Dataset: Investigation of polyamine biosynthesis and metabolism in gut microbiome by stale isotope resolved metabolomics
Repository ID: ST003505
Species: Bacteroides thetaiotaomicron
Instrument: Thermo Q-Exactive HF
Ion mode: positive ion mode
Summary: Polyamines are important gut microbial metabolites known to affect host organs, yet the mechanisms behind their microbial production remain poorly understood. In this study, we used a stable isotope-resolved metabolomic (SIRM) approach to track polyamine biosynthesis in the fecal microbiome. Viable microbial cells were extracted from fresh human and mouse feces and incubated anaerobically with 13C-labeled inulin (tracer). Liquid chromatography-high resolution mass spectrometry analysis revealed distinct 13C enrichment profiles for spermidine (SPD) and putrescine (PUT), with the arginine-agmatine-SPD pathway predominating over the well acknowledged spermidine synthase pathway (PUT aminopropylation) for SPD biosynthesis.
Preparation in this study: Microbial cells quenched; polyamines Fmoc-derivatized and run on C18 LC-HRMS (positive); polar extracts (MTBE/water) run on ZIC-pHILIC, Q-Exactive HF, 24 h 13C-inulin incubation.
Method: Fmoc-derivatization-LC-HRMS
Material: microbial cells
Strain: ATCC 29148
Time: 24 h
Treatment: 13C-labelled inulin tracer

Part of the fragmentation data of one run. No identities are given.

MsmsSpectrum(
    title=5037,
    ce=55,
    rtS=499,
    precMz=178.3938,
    peaks=[(152.062, 715), (176.062, 1000)]
)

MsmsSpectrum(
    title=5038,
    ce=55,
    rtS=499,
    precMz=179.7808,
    peaks=[(177.070, 22), (178.078, 1000)]
)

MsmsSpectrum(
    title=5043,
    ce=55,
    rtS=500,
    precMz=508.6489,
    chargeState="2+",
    peaks=[(146.997, 26), (171.992, 30), (178.078, 497), (179.086, 1000), (180.089, 158), (190.002, 137), (208.013, 61), (213.019, 22), (241.054, 67), (253.054, 64), (255.033, 26), (259.065, 23), (271.064, 63), (273.044, 75), (350.070, 38), (368.081, 44)]
)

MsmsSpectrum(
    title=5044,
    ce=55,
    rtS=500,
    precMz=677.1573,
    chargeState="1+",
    peaks=[(70.066, 47), (86.097, 23), (165.070, 767), (166.079, 128), (178.078, 363), (179.086, 1000), (180.089, 115), (181.065, 49), (186.008, 23), (204.018, 26), (223.021, 86), (239.015, 329), (252.995, 37), (255.010, 84), (264.011, 355), (265.014, 21), (268.030, 25), (268.990, 216), (269.026, 295), (270.029, 22), (271.005, 77), (280.042, 28), (282.021, 88), (287.000, 83), (292.005, 22), (292.042, 50), (294.021, 74), (305.037, 61)]
)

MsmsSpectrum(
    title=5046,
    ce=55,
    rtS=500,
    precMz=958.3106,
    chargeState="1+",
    peaks=[(120.024, 86), (122.040, 53), (132.024, 471), (134.039, 92), (150.034, 113), (157.055, 37), (158.039, 42), (159.071, 303), (162.034, 22), (173.050, 36), (175.066, 44), (176.050, 23), (178.078, 384), (179.086, 1000), (180.089, 90), (185.050, 37)]
)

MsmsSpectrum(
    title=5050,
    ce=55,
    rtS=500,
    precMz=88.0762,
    peaks=[(70.066, 9), (88.076, 1000)]
)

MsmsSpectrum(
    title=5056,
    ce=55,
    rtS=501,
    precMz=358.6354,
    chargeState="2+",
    peaks=[(136.062, 233), (163.030, 25), (178.078, 440), (179.086, 1000), (180.089, 117), (181.040, 23), (184.065, 23), (227.070, 43), (245.081, 60)]
)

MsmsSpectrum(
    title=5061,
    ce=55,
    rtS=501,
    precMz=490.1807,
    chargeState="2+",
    peaks=[(70.066, 48), (178.078, 367), (179.086, 1000), (180.089, 127)]
)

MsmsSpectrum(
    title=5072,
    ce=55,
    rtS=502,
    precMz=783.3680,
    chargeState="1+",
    peaks=[(70.066, 143), (84.081, 94), (98.022, 57), (178.078, 541), (179.086, 857), (180.089, 132), (194.090, 93), (195.074, 355), (205.213, 88), (211.106, 76), (218.034, 52), (262.153, 1000), (288.132, 168), (290.149, 115), (307.175, 55), (308.158, 372), (318.143, 54), (319.174, 225), (365.180, 735), (391.159, 264), (405.211, 103), (417.143, 62), (418.243, 85), (434.239, 69), (462.232, 539), (484.221, 255), (488.212, 206), (587.246, 53)]
)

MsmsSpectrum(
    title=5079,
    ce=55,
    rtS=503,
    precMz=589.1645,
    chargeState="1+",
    peaks=[(56.966, 339), (100.992, 164), (119.002, 103), (128.986, 137), (146.997, 322), (170.013, 68), (178.078, 233), (179.086, 508), (190.003, 291), (208.013, 267), (213.018, 68), (223.043, 107), (241.054, 885), (242.057, 53), (253.054, 432), (255.033, 315), (259.064, 285), (264.070, 107), (271.029, 86), (271.064, 394), (273.044, 1000), (274.047, 66), (276.070, 67), (284.060, 56), (291.054, 196), (294.081, 79), (296.060, 132), (338.070, 60)]
)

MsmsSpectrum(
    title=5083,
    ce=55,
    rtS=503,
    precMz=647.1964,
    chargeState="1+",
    peaks=[(97.008, 20), (120.024, 90), (122.040, 56), (132.024, 437), (134.039, 87), (150.034, 90), (157.056, 29), (158.039, 32), (159.071, 223), (162.034, 20), (173.050, 22), (175.066, 29), (176.050, 25), (178.078, 574), (179.086, 1000), (180.089, 101), (185.050, 24), (241.054, 21), (273.044, 24)]
)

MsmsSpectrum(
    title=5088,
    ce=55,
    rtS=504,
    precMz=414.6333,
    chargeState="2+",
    peaks=[(128.002, 36), (146.013, 45), (164.023, 168), (178.078, 453), (179.086, 1000), (180.089, 113), (182.034, 73), (190.003, 28), (202.517, 51), (208.013, 27), (241.054, 49), (253.054, 41), (255.033, 23), (271.064, 46), (273.043, 40), (304.881, 27), (312.091, 41), (368.082, 31)]
)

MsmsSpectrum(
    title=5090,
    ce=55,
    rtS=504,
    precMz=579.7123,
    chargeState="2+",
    peaks=[(178.078, 469), (179.086, 1000), (180.089, 144), (241.053, 41), (253.054, 31), (271.064, 39), (273.043, 39), (297.091, 41), (304.874, 26), (315.102, 176), (333.113, 34), (338.119, 23), (340.097, 122), (358.108, 183), (359.111, 24), (381.124, 41)]
)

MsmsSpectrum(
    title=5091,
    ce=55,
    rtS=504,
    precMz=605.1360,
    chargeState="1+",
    peaks=[(70.066, 320), (164.023, 35), (165.070, 712), (166.079, 85), (178.078, 364), (179.086, 1000), (180.089, 87), (181.065, 40), (223.020, 63), (239.015, 263), (252.995, 31), (255.011, 71), (264.011, 228), (268.029, 20), (268.990, 159), (269.026, 197), (271.006, 70), (282.021, 61), (287.000, 67), (292.006, 21), (292.042, 27), (294.021, 37), (304.877, 34), (305.037, 30)]
)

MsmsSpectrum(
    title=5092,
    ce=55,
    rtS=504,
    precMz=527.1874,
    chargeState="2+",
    peaks=[(122.040, 23), (132.024, 87), (147.035, 30), (149.050, 87), (178.078, 490), (179.086, 1000), (180.089, 171)]
)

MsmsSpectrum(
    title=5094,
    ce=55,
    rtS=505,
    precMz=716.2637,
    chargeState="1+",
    peaks=[(56.966, 379), (100.991, 174), (119.002, 95), (128.986, 213), (146.997, 281), (178.078, 202), (179.086, 456), (184.065, 252), (190.002, 378), (201.091, 275), (202.075, 249), (208.013, 345), (219.102, 108), (223.043, 124), (227.070, 504), (241.054, 843), (245.081, 765), (253.054, 587), (255.033, 316), (259.064, 276), (271.029, 107), (271.064, 527), (273.043, 1000), (291.054, 191), (296.060, 113), (338.070, 99), (350.070, 107), (368.081, 173)]
)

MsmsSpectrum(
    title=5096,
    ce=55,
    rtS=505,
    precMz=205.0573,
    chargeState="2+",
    peaks=[(57.071, 44), (61.208, 41), (66.097, 45), (68.857, 43), (69.856, 41), (88.022, 40), (89.434, 41), (91.055, 41), (92.050, 104), (97.533, 47), (104.908, 80), (107.296, 42), (120.045, 1000), (120.081, 150), (121.029, 131), (121.048, 149), (146.060, 59), (149.023, 669), (158.061, 42), (178.078, 159), (179.086, 248), (180.089, 52), (190.078, 65), (203.085, 80), (206.657, 41), (253.175, 46), (304.874, 414), (376.612, 42)]
)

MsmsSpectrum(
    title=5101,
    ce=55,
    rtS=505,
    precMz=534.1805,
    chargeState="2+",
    peaks=[(146.013, 21), (164.023, 104), (178.078, 456), (179.086, 1000), (180.089, 165), (182.034, 43), (190.003, 27), (204.714, 21), (241.054, 28), (253.053, 32), (271.064, 29), (273.043, 40), (312.091, 44), (368.081, 39)]
)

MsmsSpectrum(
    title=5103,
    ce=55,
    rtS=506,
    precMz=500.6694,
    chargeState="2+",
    peaks=[(84.081, 29), (91.055, 31), (100.076, 26), (116.071, 23), (120.081, 94), (121.084, 50), (132.066, 22), (175.028, 90), (178.078, 426), (179.086, 1000), (180.089, 276), (181.092, 66), (193.039, 28), (200.023, 159), (218.034, 109), (223.039, 28), (241.053, 27), (273.043, 22)]
)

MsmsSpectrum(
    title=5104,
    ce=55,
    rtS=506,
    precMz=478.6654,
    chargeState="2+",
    peaks=[(178.078, 351), (179.086, 1000), (180.089, 136), (255.087, 34), (280.082, 71), (352.103, 22)]
)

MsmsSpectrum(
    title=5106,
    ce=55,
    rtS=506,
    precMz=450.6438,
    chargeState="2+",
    peaks=[(127.087, 27), (164.023, 40), (178.078, 441), (179.086, 1000), (180.089, 126), (190.003, 47), (204.601, 35), (208.013, 36), (241.054, 77), (245.081, 40), (253.054, 86), (255.034, 29), (271.064, 62), (273.044, 61), (338.071, 20), (350.070, 45), (368.081, 55)]
)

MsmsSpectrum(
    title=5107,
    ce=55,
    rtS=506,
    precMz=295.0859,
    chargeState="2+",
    peaks=[(56.966, 136), (97.992, 26), (99.971, 41), (117.982, 24), (128.002, 84), (146.013, 45), (164.023, 222), (178.078, 685), (179.086, 1000), (180.089, 96), (182.034, 96), (187.039, 34), (190.003, 22), (204.539, 31), (208.013, 21), (223.044, 22), (241.054, 140), (253.054, 37), (255.033, 53), (259.064, 47), (271.064, 41), (273.044, 155), (291.055, 27), (304.873, 24), (312.092, 20)]
)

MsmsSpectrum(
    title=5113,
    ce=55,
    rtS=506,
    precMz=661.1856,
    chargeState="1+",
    peaks=[(56.966, 309), (100.991, 185), (110.976, 62), (119.002, 81), (128.986, 195), (146.997, 258), (178.078, 135), (179.086, 360), (190.002, 347), (208.013, 329), (223.043, 130), (241.054, 909), (242.057, 64), (253.054, 521), (255.033, 337), (259.064, 254), (264.070, 75), (271.029, 91), (271.064, 510), (273.043, 1000), (274.047, 61), (284.060, 72), (291.054, 193), (294.080, 67), (296.060, 121), (338.070, 90), (350.070, 84), (368.081, 132)]
)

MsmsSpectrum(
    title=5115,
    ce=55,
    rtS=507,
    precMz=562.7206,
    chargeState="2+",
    peaks=[(165.070, 41), (178.078, 369), (179.086, 1000), (180.089, 119), (241.054, 31), (253.054, 22), (264.011, 20), (271.064, 26), (273.044, 41), (281.117, 52), (299.128, 136), (317.139, 22), (324.123, 120), (342.134, 146), (347.139, 29)]
)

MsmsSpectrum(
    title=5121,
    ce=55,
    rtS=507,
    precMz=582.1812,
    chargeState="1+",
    peaks=[(84.081, 23), (96.024, 128), (97.008, 30), (122.003, 22), (140.014, 36), (165.009, 311), (178.078, 484), (179.086, 1000), (180.089, 103), (183.019, 333), (188.025, 46), (304.871, 45)]
)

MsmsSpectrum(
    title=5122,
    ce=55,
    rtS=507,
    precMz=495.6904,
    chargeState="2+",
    peaks=[(70.066, 45), (178.078, 538), (179.086, 1000), (180.089, 159), (200.024, 21), (218.034, 21), (238.122, 28), (245.081, 25), (256.133, 35), (282.113, 21), (299.037, 34)]
)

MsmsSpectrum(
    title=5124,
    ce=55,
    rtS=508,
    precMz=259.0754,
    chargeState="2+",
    peaks=[(56.966, 29), (99.971, 61), (117.982, 24), (178.078, 861), (179.086, 1000), (180.089, 131), (202.592, 63), (223.043, 46), (241.054, 195), (242.057, 28), (253.054, 81), (255.033, 103), (271.064, 121), (273.043, 241), (274.047, 28), (291.054, 32), (304.873, 45)]
)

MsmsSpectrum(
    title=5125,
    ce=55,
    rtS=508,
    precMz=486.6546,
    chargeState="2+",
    peaks=[(90.055, 24), (100.991, 26), (128.986, 32), (146.996, 30), (164.023, 22), (178.078, 375), (179.086, 1000), (180.089, 133), (190.002, 82), (208.013, 69), (241.053, 117), (253.054, 122), (255.033, 55), (259.064, 37), (263.047, 22), (271.064, 115), (273.043, 115), (291.054, 22), (338.070, 30), (350.070, 60), (368.081, 89), (369.084, 24)]
)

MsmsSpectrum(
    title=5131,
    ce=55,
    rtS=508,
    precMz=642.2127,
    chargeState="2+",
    peaks=[(146.997, 32), (178.078, 386), (179.086, 1000), (180.089, 113), (190.002, 59), (208.013, 55), (241.054, 81), (253.054, 88), (255.033, 27), (259.064, 26), (271.064, 99), (273.043, 101), (291.054, 21), (296.060, 24), (338.070, 30), (350.070, 60), (368.081, 99)]
)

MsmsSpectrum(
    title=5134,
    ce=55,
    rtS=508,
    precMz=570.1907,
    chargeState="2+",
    peaks=[(165.070, 22), (178.078, 386), (179.086, 1000), (180.089, 158), (201.091, 59), (241.053, 28), (245.081, 23)]
)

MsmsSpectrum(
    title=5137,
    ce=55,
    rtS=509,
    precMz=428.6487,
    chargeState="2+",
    peaks=[(133.065, 105), (156.033, 22), (174.044, 143), (175.028, 75), (178.078, 478), (179.086, 1000), (180.089, 137), (190.029, 60), (192.054, 83), (193.039, 23), (197.060, 25), (200.023, 166), (202.891, 30), (218.034, 115), (223.040, 21), (233.035, 42), (304.880, 23), (378.100, 29)]
)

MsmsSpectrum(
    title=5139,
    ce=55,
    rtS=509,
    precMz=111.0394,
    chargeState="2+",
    peaks=[(50.038, 184), (52.177, 185), (53.809, 189), (62.070, 192), (65.885, 196), (68.591, 172), (68.598, 202), (68.641, 161), (68.998, 314), (69.071, 910), (70.943, 1000), (74.318, 195), (77.719, 216), (85.097, 197), (88.953, 359), (90.729, 186), (96.531, 211), (105.536, 278), (107.309, 171), (160.815, 238), (162.185, 182), (165.673, 191)]
)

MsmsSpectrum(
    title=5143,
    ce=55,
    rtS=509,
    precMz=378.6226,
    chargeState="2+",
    peaks=[(56.966, 44), (99.971, 49), (117.982, 35), (175.028, 66), (178.078, 547), (179.086, 1000), (180.089, 136), (193.039, 33), (200.023, 53), (203.477, 37), (218.034, 48), (223.043, 21), (241.054, 141), (253.054, 128), (254.058, 21), (255.033, 63), (259.065, 38), (271.064, 117), (273.043, 157), (274.047, 25), (291.054, 37), (296.060, 26)]
)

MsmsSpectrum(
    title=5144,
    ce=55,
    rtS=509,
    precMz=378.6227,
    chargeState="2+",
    peaks=[(56.966, 80), (99.971, 54), (117.981, 24), (157.017, 66), (175.028, 214), (178.078, 485), (179.086, 1000), (180.089, 138), (193.039, 102), (200.023, 178), (205.661, 22), (218.034, 129), (223.042, 26), (241.054, 128), (253.054, 128), (255.033, 65), (259.064, 48), (271.064, 125), (273.043, 122), (296.060, 30), (304.875, 22)]
)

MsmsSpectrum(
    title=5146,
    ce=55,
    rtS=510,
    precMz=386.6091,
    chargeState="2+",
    peaks=[(105.070, 41), (147.914, 29), (165.070, 59), (166.065, 30), (178.078, 581), (179.086, 1000), (180.089, 149), (197.938, 21), (201.091, 138), (215.948, 25), (219.102, 48), (225.969, 136), (239.016, 39), (243.980, 29), (245.081, 46), (256.043, 22), (271.005, 25), (288.997, 25), (302.976, 20)]
)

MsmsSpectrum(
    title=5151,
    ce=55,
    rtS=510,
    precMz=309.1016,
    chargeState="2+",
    peaks=[(56.966, 59), (154.908, 94), (156.033, 31), (157.017, 34), (165.070, 38), (174.044, 176), (175.028, 136), (178.078, 737), (179.086, 1000), (180.089, 151), (192.055, 104), (193.039, 53), (197.060, 27), (197.913, 85), (200.023, 174), (218.034, 105), (223.039, 31), (320.986, 42)]
)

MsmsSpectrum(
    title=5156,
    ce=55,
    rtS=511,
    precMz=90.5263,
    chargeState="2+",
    peaks=[(50.916, 171), (55.746, 157), (65.039, 242), (65.576, 192), (65.802, 172), (68.522, 179), (71.386, 216), (71.428, 209), (72.938, 209), (74.342, 199), (74.744, 173), (77.448, 183), (77.593, 180), (84.615, 192), (87.005, 378), (93.985, 174), (107.843, 170), (112.457, 189), (113.964, 1000), (152.111, 172), (162.326, 159), (167.103, 171)]
)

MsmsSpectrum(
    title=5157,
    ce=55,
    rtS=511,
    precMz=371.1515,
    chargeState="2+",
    peaks=[(86.097, 66), (112.076, 21), (120.058, 56), (123.117, 20), (129.102, 58), (130.106, 20), (130.114, 28), (178.078, 563), (179.086, 1000), (180.089, 360), (181.093, 35), (281.117, 49), (283.263, 34), (298.144, 50), (299.128, 127), (304.864, 29), (316.154, 39), (317.139, 22), (324.123, 75), (342.134, 89)]
)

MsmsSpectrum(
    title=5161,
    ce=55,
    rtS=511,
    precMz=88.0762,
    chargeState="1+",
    peaks=[(70.066, 11), (88.076, 1000)]
)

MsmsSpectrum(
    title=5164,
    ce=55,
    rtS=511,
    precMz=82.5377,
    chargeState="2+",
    peaks=[(53.187, 68), (55.055, 461), (56.724, 64), (56.966, 1000), (58.506, 110), (58.852, 71), (58.959, 67), (61.089, 70), (61.131, 63), (61.154, 73), (61.173, 67), (63.207, 67), (63.451, 62), (63.589, 57), (67.043, 80), (67.511, 214), (68.704, 57), (68.714, 78), (71.030, 459), (71.415, 63), (71.530, 65), (76.516, 166), (80.035, 178), (82.538, 83), (88.024, 84), (110.960, 56), (112.903, 67), (134.440, 62)]
)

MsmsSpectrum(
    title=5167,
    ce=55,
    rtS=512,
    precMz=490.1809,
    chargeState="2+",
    peaks=[(70.066, 51), (178.078, 384), (179.086, 1000), (180.089, 103), (299.128, 25), (324.123, 30), (342.134, 32)]
)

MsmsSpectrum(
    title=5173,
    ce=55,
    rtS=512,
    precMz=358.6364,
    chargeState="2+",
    peaks=[(56.966, 25), (57.071, 38), (70.066, 50), (73.029, 85), (88.076, 85), (102.092, 37), (136.062, 64), (137.051, 24), (138.034, 52), (163.029, 76), (167.086, 21), (178.078, 479), (179.086, 1000), (180.089, 91), (181.040, 50), (184.065, 25), (200.023, 31), (227.071, 55), (229.050, 25), (229.123, 28), (245.081, 64), (247.060, 32), (253.976, 31), (255.102, 24), (286.311, 36), (312.326, 61)]
)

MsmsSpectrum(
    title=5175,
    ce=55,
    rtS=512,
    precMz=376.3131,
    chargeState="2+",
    peaks=[(57.071, 148), (58.066, 85), (67.055, 58), (70.066, 201), (81.071, 163), (84.081, 130), (85.065, 79), (88.076, 138), (102.092, 335), (123.117, 131), (145.050, 185), (165.070, 86), (178.078, 296), (179.086, 1000), (180.089, 140), (202.108, 221), (202.263, 94), (223.044, 62), (241.054, 377), (255.033, 111), (259.064, 107), (273.044, 402), (274.047, 58), (291.055, 106), (311.295, 274), (312.298, 63), (313.330, 237), (368.352, 66)]
)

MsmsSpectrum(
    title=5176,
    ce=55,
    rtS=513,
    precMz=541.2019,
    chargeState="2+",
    peaks=[(96.024, 45), (122.003, 22), (140.014, 25), (142.009, 23), (165.009, 166), (178.066, 50), (178.078, 356), (179.086, 1000), (180.089, 411), (181.092, 58), (183.019, 187), (188.025, 26)]
)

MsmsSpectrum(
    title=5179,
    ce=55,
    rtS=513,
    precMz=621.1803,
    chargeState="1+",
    peaks=[(55.055, 44), (70.066, 34), (84.082, 40), (97.008, 30), (120.024, 28), (122.003, 21), (122.040, 50), (124.019, 35), (126.092, 20), (132.024, 184), (140.013, 30), (147.034, 30), (149.050, 136), (160.019, 24), (160.055, 36), (178.066, 232), (178.078, 499), (179.086, 1000), (180.089, 122), (204.045, 34)]
)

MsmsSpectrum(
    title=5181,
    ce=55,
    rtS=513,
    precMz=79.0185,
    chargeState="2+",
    peaks=[(53.003, 433), (56.966, 1000), (60.769, 283), (65.522, 257), (65.814, 268), (65.822, 331), (68.586, 328), (70.939, 285), (71.299, 341), (71.347, 323), (71.352, 312), (71.396, 310), (75.635, 305), (79.022, 573), (83.187, 302), (95.050, 407), (97.008, 918), (125.293, 258), (150.084, 285)]
)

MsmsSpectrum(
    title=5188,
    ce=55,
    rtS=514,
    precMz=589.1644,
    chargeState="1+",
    peaks=[(56.966, 386), (100.992, 145), (119.002, 99), (128.986, 170), (146.997, 311), (178.078, 309), (179.086, 695), (180.089, 60), (190.002, 289), (208.013, 296), (213.018, 62), (223.043, 129), (241.054, 875), (253.054, 444), (255.033, 321), (259.064, 261), (264.070, 100), (271.028, 98), (271.064, 443), (273.043, 1000), (276.070, 62), (278.049, 62), (284.059, 56), (291.054, 202), (294.080, 90), (296.059, 116), (338.070, 67), (368.080, 62)]
)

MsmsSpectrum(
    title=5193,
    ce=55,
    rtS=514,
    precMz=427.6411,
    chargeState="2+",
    peaks=[(154.018, 57), (172.028, 71), (178.078, 506), (179.086, 1000), (180.089, 152), (190.039, 118), (205.113, 27), (208.049, 36), (241.054, 112), (253.054, 27), (255.033, 52), (259.064, 28), (271.064, 37), (273.044, 105), (291.055, 24), (292.101, 66), (324.091, 27), (338.107, 21), (394.098, 29)]
)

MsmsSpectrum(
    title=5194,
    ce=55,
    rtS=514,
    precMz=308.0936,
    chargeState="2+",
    peaks=[(56.966, 47), (154.018, 62), (154.907, 50), (172.028, 83), (178.078, 774), (179.086, 1000), (180.089, 104), (190.039, 120), (197.913, 39), (208.049, 48), (223.043, 23), (241.054, 129), (253.054, 23), (255.033, 50), (259.065, 47), (271.065, 27), (273.043, 170), (291.054, 35), (292.101, 42), (320.986, 29), (324.090, 22)]
)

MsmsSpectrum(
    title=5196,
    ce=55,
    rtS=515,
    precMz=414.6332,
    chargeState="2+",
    peaks=[(128.002, 50), (146.012, 46), (164.023, 196), (178.078, 465), (179.086, 1000), (180.089, 106), (182.034, 87), (190.003, 27), (241.054, 37), (253.054, 49), (255.033, 23), (271.064, 40), (273.043, 39), (304.863, 25), (304.883, 22), (312.091, 36), (350.071, 32), (368.081, 27)]
)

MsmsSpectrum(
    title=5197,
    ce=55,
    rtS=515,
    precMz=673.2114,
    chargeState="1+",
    peaks=[(70.066, 48), (132.024, 110), (134.039, 49), (148.055, 139), (150.034, 24), (158.039, 251), (160.055, 27), (176.050, 71), (178.078, 451), (179.086, 1000), (180.089, 84), (184.055, 29), (185.087, 78), (199.065, 20), (201.081, 29), (211.066, 41), (229.077, 25), (273.043, 22)]
)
